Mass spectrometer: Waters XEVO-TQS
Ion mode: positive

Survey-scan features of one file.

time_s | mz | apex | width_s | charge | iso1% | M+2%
329 | 148.538 | 1.4e7 | 8 | - | - | -
329 | 178.124 | 1.2e7 | 96 | - | - | -
329 | 292.936 | 1.1e7 | 18 | - | - | -
329 | 177.739 | 9.6e6 | 94 | - | - | -
331 | 148.666 | 1.4e7 | 8 | - | - | -
331 | 177.867 | 9.9e6 | 104 | - | - | -
333 | 195.990 | 3.2e7 | 51 | - | - | -
333 | 196.054 | 3.1e7 | 51 | - | - | -
333 | 196.182 | 3.0e7 | 51 | - | - | -
333 | 195.926 | 2.9e7 | 51 | - | - | -
333 | 195.734 | 2.9e7 | 51 | - | - | -
333 | 195.669 | 2.2e7 | 51 | - | - | -
333 | 188.305 | 1.5e7 | 16 | - | - | -
333 | 188.049 | 1.5e7 | 14 | - | - | -
333 | 195.477 | 1.2e7 | 20 | - | - | -
333 | 198.295 | 1.1e7 | 37 | - | - | -
333 | 196.502 | 1.1e7 | 16 | - | - | -
333 | 177.675 | 9.7e6 | 92 | - | - | -
333 | 187.793 | 9.7e6 | 8 | - | - | -
333 | 399.223 | 8.1e6 | 16 | - | - | -
335 | 249.842 | 2.3e7 | 8 | - | - | -
335 | 228.327 | 2.2e7 | 10 | - | - | -
335 | 188.113 | 1.2e7 | 16 | - | - | -
335 | 345.056 | 1.2e7 | 41 | - | - | -
335 | 344.992 | 1.1e7 | 45 | - | - | -
335 | 345.312 | 9.4e6 | 37 | - | - | -
335 | 345.440 | 9.3e6 | 31 | - | - | -
337 | 219.298 | 1.1e8 | 8 | - | - | -
337 | 218.914 | 1.1e8 | 8 | - | - | -
337 | 219.362 | 1.1e8 | 8 | - | - | -
337 | 218.850 | 9.8e7 | 8 | - | - | -
337 | 218.786 | 9.6e7 | 8 | - | - | -
337 | 219.426 | 9.5e7 | 10 | - | - | -
337 | 218.722 | 8.2e7 | 6 | - | - | -
337 | 219.490 | 8.0e7 | 6 | - | - | -
337 | 228.135 | 2.9e7 | 12 | - | - | -
337 | 228.263 | 2.7e7 | 10 | - | - | -
337 | 249.906 | 2.5e7 | 8 | - | - | -
337 | 228.071 | 2.4e7 | 10 | - | - | -
337 | 228.199 | 2.4e7 | 8 | - | - | -
337 | 227.943 | 2.2e7 | 10 | - | - | -
337 | 228.391 | 2.2e7 | 10 | - | - | -
337 | 250.034 | 2.1e7 | 8 | - | - | -
337 | 228.007 | 2.1e7 | 8 | - | - | -
337 | 227.879 | 2.1e7 | 10 | - | - | -
337 | 250.419 | 1.6e7 | 8 | - | - | -
337 | 217.057 | 1.1e7 | 53 | - | - | -
342 | 112.932 | 7.8e7 | 10 | - | - | -
342 | 112.997 | 7.7e7 | 10 | - | - | -
342 | 113.189 | 7.3e7 | 12 | - | - | -
342 | 113.125 | 7.3e7 | 12 | - | - | -
342 | 309.071 | 5.4e7 | 35 | - | - | -
342 | 309.263 | 5.1e7 | 35 | - | - | -
342 | 309.007 | 5.0e7 | 35 | - | - | -
342 | 309.135 | 5.0e7 | 37 | - | - | -
342 | 308.879 | 4.7e7 | 35 | - | - | -
342 | 308.943 | 4.6e7 | 35 | - | - | -
342 | 308.815 | 4.4e7 | 35 | - | - | -
342 | 196.246 | 3.1e7 | 51 | - | - | -
342 | 196.310 | 2.4e7 | 51 | - | - | -
342 | 233.898 | 1.3e7 | 16 | - | - | -
342 | 234.026 | 1.2e7 | 14 | - | - | -
342 | 55.999 | 9.1e6 | 16 | - | - | -
342 | 68.936 | 8.4e6 | 16 | - | - | -
344 | 385.393 | 1.8e7 | 37 | - | - | -
344 | 172.040 | 1.7e7 | 18 | - | - | -
344 | 385.073 | 1.7e7 | 33 | - | - | -
344 | 385.137 | 1.6e7 | 41 | - | - | -
344 | 385.009 | 1.6e7 | 41 | - | - | -
344 | 384.881 | 1.6e7 | 33 | - | - | -
344 | 385.265 | 1.6e7 | 41 | - | - | -
344 | 171.848 | 1.5e7 | 16 | - | - | -
344 | 385.329 | 1.5e7 | 43 | - | - | -
344 | 171.912 | 1.5e7 | 16 | - | - | -
344 | 385.201 | 1.5e7 | 43 | - | - | -
344 | 198.103 | 1.5e7 | 37 | - | - | -
344 | 384.945 | 1.4e7 | 41 | - | - | -
344 | 384.817 | 1.4e7 | 29 | - | - | -
344 | 234.154 | 1.4e7 | 12 | - | - | -
344 | 384.753 | 1.3e7 | 39 | - | - | -
344 | 385.457 | 1.3e7 | 35 | - | - | -
344 | 172.168 | 1.3e7 | 18 | - | - | -
344 | 383.280 | 1.3e7 | 43 | - | - | -
344 | 233.962 | 1.3e7 | 16 | - | - | -
344 | 198.231 | 1.3e7 | 37 | - | - | -
344 | 383.408 | 1.2e7 | 20 | - | - | -
344 | 383.216 | 1.2e7 | 43 | - | - | -
344 | 233.770 | 1.2e7 | 82 | - | - | -
344 | 177.996 | 1.2e7 | 108 | - | - | -
344 | 385.521 | 1.0e7 | 12 | - | - | -
346 | 172.232 | 1.4e7 | 16 | - | - | -
346 | 383.152 | 1.4e7 | 43 | - | - | -
346 | 171.784 | 1.2e7 | 12 | - | - | -
346 | 233.706 | 1.0e7 | 14 | - | - | -
346 | 385.585 | 7.7e6 | 18 | - | - | -
348 | 382.896 | 1.4e7 | 27 | - | - | -
348 | 382.768 | 1.2e7 | 27 | - | - | -
348 | 235.563 | 1.1e7 | 14 | - | - | -
348 | 383.472 | 1.1e7 | 16 | - | - | -
348 | 178.252 | 1.1e7 | 114 | - | - | -
348 | 360.230 | 9.6e6 | 24 | - | - | -
348 | 278.465 | 8.2e6 | 14 | - | - | -
350 | 343.199 | 3.8e7 | 12 | - | - | -
350 | 343.071 | 3.7e7 | 8 | - | - | -
350 | 343.263 | 3.6e7 | 12 | - | - | -
350 | 343.135 | 3.6e7 | 14 | - | - | -
350 | 343.007 | 3.4e7 | 10 | - | - | -
350 | 342.943 | 3.3e7 | 10 | - | - | -
350 | 343.327 | 3.2e7 | 10 | - | - | -
350 | 343.391 | 3.1e7 | 10 | - | - | -
350 | 343.455 | 3.1e7 | 10 | - | - | -
350 | 342.879 | 2.9e7 | 20 | - | - | -
350 | 342.815 | 2.6e7 | 16 | - | - | -
350 | 342.751 | 2.5e7 | 12 | - | - | -
350 | 343.519 | 2.3e7 | 24 | - | - | -
350 | 343.583 | 2.0e7 | 8 | - | - | -
350 | 342.687 | 1.4e7 | 35 | - | - | -
350 | 383.024 | 1.3e7 | 18 | - | - | -
350 | 310.288 | 1.3e7 | 20 | - | - | -
350 | 383.088 | 1.3e7 | 43 | - | - | -
350 | 382.832 | 1.3e7 | 22 | - | - | -
350 | 100.380 | 1.2e7 | 71 | - | - | -
350 | 345.376 | 1.1e7 | 41 | - | - | -
350 | 73.931 | 1.1e7 | 22 | - | - | -
350 | 217.185 | 1.1e7 | 27 | - | - | -
350 | 382.704 | 1.0e7 | 14 | - | - | -
350 | 233.578 | 8.9e6 | 16 | - | - | -
350 | 73.675 | 8.9e6 | 12 | - | - | -
350 | 69.192 | 7.6e6 | 16 | - | - | -
352 | 383.344 | 1.5e7 | 35 | - | - | -
352 | 382.960 | 1.5e7 | 22 | - | - | -
352 | 280.129 | 1.3e7 | 86 | - | - | -
352 | 280.322 | 1.3e7 | 24 | - | - | -
352 | 280.193 | 1.1e7 | 98 | - | - | -
352 | 217.377 | 1.1e7 | 10 | - | - | -
352 | 178.380 | 9.7e6 | 18 | - | - | -
354 | 265.914 | 2.4e7 | 27 | - | - | -
354 | 99.996 | 2.4e7 | 75 | - | - | -
354 | 99.676 | 1.9e7 | 71 | - | - | -
354 | 100.316 | 1.7e7 | 63 | - | - | -
354 | 197.847 | 1.3e7 | 37 | - | - | -
354 | 198.167 | 1.3e7 | 37 | - | - | -
354 | 216.801 | 1.2e7 | 27 | - | - | -
354 | 217.249 | 1.2e7 | 24 | - | - | -
354 | 360.038 | 1.1e7 | 10 | - | - | -
354 | 197.719 | 1.1e7 | 35 | - | - | -
354 | 197.655 | 1.1e7 | 29 | - | - | -
354 | 360.358 | 9.3e6 | 22 | - | - | -
356 | 265.978 | 3.0e7 | 18 | - | - | -
356 | 266.235 | 3.0e7 | 14 | - | - | -
356 | 265.850 | 3.0e7 | 20 | - | - | -
356 | 196.118 | 2.9e7 | 51 | - | - | -
356 | 195.862 | 2.9e7 | 51 | - | - | -
356 | 266.299 | 2.8e7 | 24 | - | - | -
356 | 195.798 | 2.6e7 | 51 | - | - | -
356 | 266.107 | 2.6e7 | 24 | - | - | -
356 | 266.171 | 2.5e7 | 27 | - | - | -
356 | 100.252 | 2.4e7 | 63 | - | - | -
356 | 99.932 | 2.2e7 | 75 | - | - | -
356 | 265.722 | 2.2e7 | 24 | - | - | -
356 | 100.060 | 2.2e7 | 71 | - | - | -
356 | 157.632 | 2.1e7 | 49 | - | - | -
356 | 100.124 | 2.1e7 | 69 | - | - | -
356 | 99.740 | 2.1e7 | 73 | - | - | -
356 | 266.427 | 2.0e7 | 24 | - | - | -
356 | 265.658 | 1.9e7 | 27 | - | - | -
356 | 310.096 | 1.3e7 | 22 | - | - | -
356 | 229.288 | 1.3e7 | 29 | - | - | -
356 | 310.352 | 1.2e7 | 29 | - | - | -
356 | 267.259 | 1.1e7 | 14 | - | - | -
358 | 309.391 | 4.3e7 | 35 | - | - | -
358 | 276.544 | 3.6e7 | 33 | - | - | -
358 | 157.888 | 2.7e7 | 51 | - | - | -
358 | 100.188 | 2.2e7 | 71 | - | - | -
358 | 309.712 | 1.5e7 | 24 | - | - | -
358 | 277.184 | 1.5e7 | 41 | - | - | -
358 | 217.121 | 1.4e7 | 61 | - | - | -
358 | 277.376 | 1.3e7 | 39 | - | - | -
358 | 196.438 | 1.3e7 | 43 | - | - | -
358 | 369.322 | 1.3e7 | 12 | - | - | -
358 | 178.060 | 1.2e7 | 100 | - | - | -
358 | 310.032 | 1.1e7 | 29 | - | - | -
358 | 309.904 | 1.1e7 | 29 | - | - | -
358 | 279.937 | 1.0e7 | 98 | - | - | -
360 | 309.199 | 4.7e7 | 37 | - | - | -
360 | 309.327 | 4.6e7 | 35 | - | - | -
360 | 309.455 | 3.6e7 | 35 | - | - | -
360 | 99.804 | 2.1e7 | 82 | - | - | -
360 | 99.868 | 2.1e7 | 80 | - | - | -
360 | 309.584 | 1.9e7 | 43 | - | - | -
360 | 144.376 | 1.8e7 | 57 | - | - | -
360 | 276.672 | 1.7e7 | 45 | - | - | -
360 | 276.736 | 1.4e7 | 39 | - | - | -
360 | 310.416 | 1.3e7 | 22 | - | - | -
360 | 277.248 | 1.3e7 | 47 | - | - | -
360 | 310.160 | 1.3e7 | 33 | - | - | -
360 | 280.258 | 1.2e7 | 88 | - | - | -
360 | 309.840 | 1.2e7 | 22 | - | - | -
360 | 280.386 | 1.2e7 | 22 | - | - | -
360 | 309.968 | 1.1e7 | 24 | - | - | -
